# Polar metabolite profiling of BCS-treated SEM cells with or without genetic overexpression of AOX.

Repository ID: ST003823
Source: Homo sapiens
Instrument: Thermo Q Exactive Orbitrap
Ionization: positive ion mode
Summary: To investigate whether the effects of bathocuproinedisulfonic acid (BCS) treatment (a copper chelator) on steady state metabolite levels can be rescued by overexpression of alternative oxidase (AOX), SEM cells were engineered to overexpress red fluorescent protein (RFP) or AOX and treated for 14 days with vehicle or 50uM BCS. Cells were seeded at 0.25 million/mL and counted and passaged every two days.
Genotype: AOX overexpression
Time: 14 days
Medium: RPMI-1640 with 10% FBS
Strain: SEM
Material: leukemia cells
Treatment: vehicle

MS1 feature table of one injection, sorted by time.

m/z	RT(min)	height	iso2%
244.117	7.07	4.8e4	-
271.092	7.07	4.5e4	-
229.154	7.07	4.3e4	-
220.117	7.07	3.9e4	-
194.048	7.10	4.0e5	-
187.107	7.10	3.6e5	-
217.118	7.10	3.1e5	-
244.081	7.10	1.4e5	-
222.097	7.10	1.2e5	-
275.087	7.10	1.2e5	-
158.044	7.10	1.0e5	-
217.081	7.10	9.4e4	-
168.076	7.10	8.6e4	-
542.959	7.10	8.6e4	-
173.092	7.10	8.1e4	-
283.079	7.10	8.1e4	-
288.202	7.10	7.0e4	-
231.097	7.10	5.4e4	-
107.070	7.10	5.0e4	-
246.133	7.10	4.8e4	-
213.148	7.10	4.8e4	-
293.040	7.10	4.7e4	-
332.133	7.10	4.2e4	-
426.940	7.10	4.2e4	-
123.096	7.12	4.6e5	-
207.062	7.12	3.8e5	-
538.003	7.12	2.1e5	-
303.081	7.12	1.2e5	-
127.050	7.12	8.8e4	-
76.088	7.12	8.2e4	-
195.061	7.12	7.2e4	-
160.024	7.12	6.9e4	-
126.104	7.12	6.5e4	-
387.101	7.12	6.3e4	-
362.230	7.12	5.6e4	-
216.122	7.12	4.7e4	-
125.106	7.12	4.3e4	-
200.037	7.12	4.0e4	-
252.122	7.12	3.8e4	-
219.056	7.12	3.6e4	-
278.102	7.15	1.3e5	-
176.992	7.15	1.2e5	-
234.096	7.15	1.0e5	-
178.107	7.15	6.7e4	-
284.196	7.15	6.3e4	-
288.070	7.15	5.7e4	-
210.060	7.15	5.7e4	-
175.071	7.15	5.0e4	-
165.126	7.15	4.5e4	-
155.010	7.17	3.7e5	-
270.073	7.17	3.0e5	-
124.095	7.17	7.5e4	-
396.965	7.17	5.4e4	-
431.382	7.17	5.2e4	-
166.071	7.17	5.1e4	-
506.254	7.17	4.5e4	-
308.278	7.17	4.4e4	-
179.106	7.17	3.8e4	-
404.116	7.20	6.8e4	-
289.054	7.20	5.2e4	-
208.169	7.20	4.9e4	-
227.164	7.20	4.4e4	-
174.997	7.22	3.0e5	-
178.159	7.22	8.1e4	-
152.070	7.22	6.9e4	-
442.097	7.22	6.5e4	-
159.112	7.22	6.4e4	-
190.971	7.22	5.6e4	-
184.112	7.22	5.4e4	-
277.136	7.22	4.9e4	-
116.037	7.25	2.7e5	-
176.091	7.25	1.7e5	-
250.999	7.25	1.3e5	-
125.071	7.25	1.2e5	-
152.016	7.25	1.2e5	-
235.169	7.25	9.1e4	-
157.133	7.25	8.3e4	-
200.128	7.25	8.3e4	-
359.252	7.25	7.3e4	-
279.092	7.25	7.3e4	-
122.091	7.25	6.3e4	-
307.112	7.25	5.8e4	-
685.195	7.25	5.6e4	-
159.149	7.25	5.3e4	-
87.104	7.25	5.0e4	-
153.127	7.25	4.5e4	-
253.154	7.25	4.2e4	-
139.988	7.25	3.6e4	-
152.047	7.27	5.3e5	-
116.064	7.27	3.8e5	-
116.103	7.27	3.2e5	-
327.157	7.27	2.7e5	-
122.088	7.27	1.8e5	-
157.097	7.27	1.6e5	-
244.093	7.27	1.5e5	-
219.018	7.27	1.1e5	-
221.017	7.27	7.2e4	-
122.119	7.27	7.0e4	-
299.117	7.27	6.7e4	-
179.063	7.27	6.4e4	-
71.085	7.27	5.9e4	-
611.178	7.27	5.9e4	-
180.101	7.27	5.6e4	-
179.127	7.27	5.5e4	-
315.121	7.27	5.5e4	-
219.174	7.27	5.3e4	-
292.072	7.27	5.1e4	-
212.149	7.27	4.6e4	-
97.076	7.27	4.1e4	-
102.091	7.27	3.9e4	-
83.060	7.29	2.3e5	-
172.133	7.29	1.8e5	-
136.112	7.29	1.5e5	-
157.170	7.29	1.2e5	-
191.127	7.29	1.2e5	-
354.200	7.29	9.8e4	-
434.332	7.29	9.2e4	-
252.049	7.29	8.7e4	-
222.112	7.29	8.5e4	-
403.303	7.29	7.5e4	-
133.086	7.29	6.4e4	-
438.376	7.29	6.0e4	-
137.096	7.29	5.9e4	-
333.171	7.29	5.8e4	-
177.054	7.29	5.7e4	-
203.062	7.29	5.5e4	-
476.304	7.29	5.3e4	-
197.117	7.29	5.0e4	-
343.293	7.29	4.7e4	-
71.068	7.32	2.7e5	-
121.087	7.32	1.9e5	-
154.044	7.32	1.9e5	-
481.112	7.32	1.5e5	-
150.127	7.32	1.4e5	-
231.133	7.32	1.2e5	-
147.091	7.32	9.2e4	-
228.231	7.32	8.2e4	-
265.080	7.32	8.0e4	-
138.091	7.32	8.0e4	-
487.126	7.32	7.4e4	-
279.179	7.32	7.1e4	-
310.175	7.32	7.1e4	-
452.320	7.32	7.0e4	-
358.116	7.32	6.4e4	-
186.148	7.32	6.1e4	-
284.098	7.32	5.8e4	-
421.320	7.32	5.8e4	-
187.096	7.32	5.7e4	-
312.113	7.32	5.6e4	-
123.091	7.32	5.5e4	-
368.262	7.32	5.2e4	-
172.169	7.32	5.2e4	-
95.101	7.32	4.9e4	-
170.027	7.32	4.8e4	-
538.162	7.32	4.7e4	-
199.133	7.32	4.5e4	-
254.107	7.32	4.3e4	-
71.073	7.32	4.0e4	-
294.053	7.34	3.7e5	-
146.117	7.34	2.2e5	-
366.049	7.34	1.9e5	-
174.204	7.34	1.1e5	-
610.177	7.34	1.1e5	-
228.086	7.34	9.3e4	-
237.147	7.34	8.0e4	-
169.122	7.34	7.4e4	-
300.200	7.34	7.3e4	-
233.174	7.34	7.0e4	-
240.152	7.34	6.7e4	-
323.107	7.34	5.4e4	-
267.195	7.34	4.7e4	-
328.160	7.34	4.5e4	-
158.092	7.37	1.9e5	-
116.057	7.37	1.7e5	-
356.121	7.37	1.4e5	-
501.388	7.37	1.3e5	-
116.086	7.37	1.2e5	-
213.123	7.37	9.8e4	-
778.507	7.37	9.4e4	-
116.053	7.37	8.6e4	-
156.138	7.37	8.4e4	-
261.242	7.37	8.2e4	-
309.039	7.37	7.5e4	-
328.108	7.37	7.0e4	-
125.096	7.37	6.4e4	-
424.102	7.37	6.2e4	-
197.044	7.37	5.9e4	-
294.226	7.37	5.5e4	-
127.111	7.37	5.0e4	-
506.255	7.37	4.7e4	-
296.130	7.39	2.9e5	-
116.077	7.39	2.6e5	-
194.117	7.39	2.3e5	-
321.127	7.39	1.8e5	-
172.152	7.39	1.6e5	-
87.091	7.39	1.5e5	-
218.110	7.39	1.1e5	-
506.345	7.39	8.9e4	-
290.268	7.39	8.3e4	-
237.195	7.39	8.1e4	-
142.122	7.39	8.1e4	-
247.092	7.39	7.7e4	-
499.066	7.39	7.4e4	-
186.112	7.39	6.5e4	-
358.366	7.39	6.5e4	-
141.138	7.39	6.1e4	-
211.053	7.39	5.8e4	-
384.293	7.39	5.5e4	-
388.252	7.39	5.4e4	-
198.112	7.39	5.3e4	-
223.063	7.39	5.3e4	-
135.116	7.39	4.9e4	-
163.111	7.39	4.7e4	-
215.138	7.39	4.4e4	-
134.117	7.39	4.0e4	-
537.165	7.42	6.9e4	-
143.154	7.42	5.6e4	-
97.991	7.42	5.4e4	-
214.099	7.42	5.4e4	-
291.252	7.42	5.3e4	-
71.084	7.42	4.7e4	-
202.107	7.42	4.4e4	-
94.065	7.42	3.9e4	-
123.040	7.44	1.4e5	-
164.143	7.44	6.6e4	-
210.100	7.44	5.4e4	-
185.164	7.44	5.2e4	-
270.102	7.44	4.7e4	-
176.128	7.44	4.6e4	-
140.107	7.44	4.3e4	-
178.107	7.44	3.9e4	-
760.210	7.44	3.7e4	-
241.154	7.47	4.1e5	-
203.138	7.47	2.7e5	-
308.132	7.47	1.3e5	-
118.065	7.47	1.1e5	-
456.160	7.47	7.8e4	-
367.047	7.47	6.3e4	-
319.062	7.47	6.2e4	-
207.123	7.47	6.0e4	-
252.188	7.47	5.6e4	-
221.138	7.47	5.5e4	-
761.578	7.47	5.2e4	-
230.174	7.47	4.5e4	-
175.015	7.47	3.6e4	-
126.091	7.47	3.5e4	-
285.057	7.49	4.5e5	-
124.087	7.49	2.0e5	-
115.039	7.49	1.4e5	-
91.054	7.49	9.9e4	-
359.011	7.49	9.5e4	-
301.030	7.49	7.2e4	-
440.102	7.49	6.0e4	-
227.054	7.49	5.5e4	-
383.215	7.49	5.3e4	-
157.086	7.49	4.1e4	-
310.221	7.49	4.0e4	-
174.992	7.49	3.2e4	-
444.148	7.52	3.4e5	-
192.100	7.52	1.7e5	-
192.117	7.52	1.6e5	-
129.091	7.52	1.4e5	-
191.111	7.52	1.1e5	-
183.078	7.52	8.3e4	-
270.085	7.52	5.5e4	-
247.226	7.52	4.9e4	-
261.060	7.52	4.8e4	-
208.169	7.52	4.6e4	-
143.081	7.52	4.6e4	-
198.185	7.52	4.5e4	-
126.072	7.52	4.3e4	-
252.009	7.52	3.4e4	-
119.049	7.54	5.1e5	-
147.044	7.54	4.5e5	-
189.123	7.54	3.2e5	-
194.112	7.54	1.5e5	-
389.117	7.54	1.5e5	-
137.059	7.54	8.2e4	-
233.134	7.54	5.4e4	-
432.158	7.54	4.9e4	-
236.072	7.54	4.7e4	-
107.049	7.54	3.7e4	-
153.127	7.54	3.4e4	-
173.081	7.57	4.3e5	-
144.096	7.57	2.9e5	-
399.144	7.57	2.6e5	-
171.096	7.57	2.1e5	-
101.107	7.57	1.2e5	-
155.070	7.57	1.1e5	-
129.064	7.57	9.5e4	-
207.105	7.57	8.5e4	-
192.120	7.57	6.5e4	-
190.102	7.57	5.9e4	-
139.018	7.57	5.8e4	-
383.149	7.57	5.3e4	-
192.122	7.57	4.9e4	-
192.038	7.57	4.0e4	-
267.195	7.57	3.9e4	-
123.091	7.57	3.9e4	-
132.065	7.57	3.7e4	-
192.099	7.60	1.8e5	-
162.997	7.60	6.9e4	-
98.077	7.60	6.5e4	-
262.091	7.60	6.2e4	-
192.095	7.60	5.6e4	-
189.087	7.60	5.5e4	-
145.086	7.60	5.5e4	-
430.238	7.60	4.4e4	-
297.133	7.60	3.8e4	-
786.156	7.62	2.3e5	-
122.081	7.62	2.2e5	-
256.092	7.62	1.7e5	-
115.050	7.62	5.7e4	-
123.117	7.62	5.2e4	-
173.117	7.62	3.5e4	-
146.081	7.65	1.2e5	-
229.154	7.65	1.1e5	-
188.091	7.65	4.3e4	-
299.111	7.65	4.0e4	-
257.026	7.67	1.9e5	-
247.087	7.67	3.3e4	-
170.081	7.70	4.4e4	-
230.138	7.70	4.1e4	-
216.159	7.70	3.4e4	-
261.143	7.72	4.1e4	-
156.987	7.72	3.5e4	-
235.080	7.72	3.2e4	-
109.101	7.75	3.8e4	-
263.041	7.75	3.3e4	-
102.091	7.75	3.3e4	-
304.050	7.77	6.2e4	-
431.382	7.77	5.3e4	-
247.057	7.77	5.2e4	-
162.104	7.77	5.1e4	-
280.102	7.77	4.7e4	-
252.107	7.80	1.1e5	-
255.008	7.80	7.2e4	-
343.232	7.80	4.1e4	-
236.997	7.82	6.2e4	-
261.120	7.82	5.3e4	-
161.092	7.82	5.1e4	-
230.113	7.82	4.4e4	-
168.138	7.82	3.4e4	-
133.101	7.82	3.2e4	-
89.034	7.85	2.6e5	-
134.081	7.85	1.3e5	-
130.122	7.85	1.3e5	-
162.105	7.85	7.2e4	-
200.016	7.85	6.0e4	-
597.969	7.85	5.0e4	-
229.042	7.85	4.0e4	-
339.024	7.85	3.5e4	-
160.133	7.87	3.2e5	-
336.022	7.87	2.8e5	-
164.067	7.87	9.7e4	-
274.103	7.87	7.1e4	-
162.118	7.87	4.7e4	-
178.107	7.87	4.4e4	-
165.113	7.87	3.8e4	-
388.252	7.87	3.7e4	-
236.013	7.90	8.0e4	-
118.122	7.90	7.8e4	-
293.062	7.90	6.4e4	-
144.102	7.93	1.8e5	-
192.086	7.95	9.1e4	-
201.123	7.95	3.4e4	-
205.191	7.98	2.6e5	-
275.073	7.98	6.8e4	-
202.082	7.98	5.5e4	-
156.102	8.00	1.4e5	-
112.075	8.00	6.8e4	-
221.112	8.00	4.6e4	-
356.278	8.00	3.9e4	-
301.051	8.00	3.3e4	-
161.164	8.03	1.8e5	-
367.092	8.03	1.2e5	-
173.164	8.03	5.0e4	-
312.976	8.03	4.2e4	-
380.146	8.03	3.4e4	-
130.105	8.03	3.2e4	-
244.128	8.05	1.8e5	-
209.003	8.05	1.3e5	-
274.187	8.05	7.0e4	-
309.039	8.05	4.0e4	-
197.117	8.05	3.6e4	-
212.149	8.05	3.5e4	-
188.035	8.08	6.0e4	-
147.022	8.08	5.5e4	-
199.133	8.08	3.8e4	-
197.153	8.08	3.5e4	-
125.107	8.08	3.2e4	-
149.026	8.10	5.1e5	-
203.066	8.10	4.5e5	-
170.128	8.10	3.1e5	-
148.097	8.10	2.3e5	-
151.029	8.10	1.8e5	-
185.055	8.10	1.4e5	-
469.274	8.10	9.4e4	-
74.023	8.10	7.9e4	-
171.063	8.10	6.0e4	-
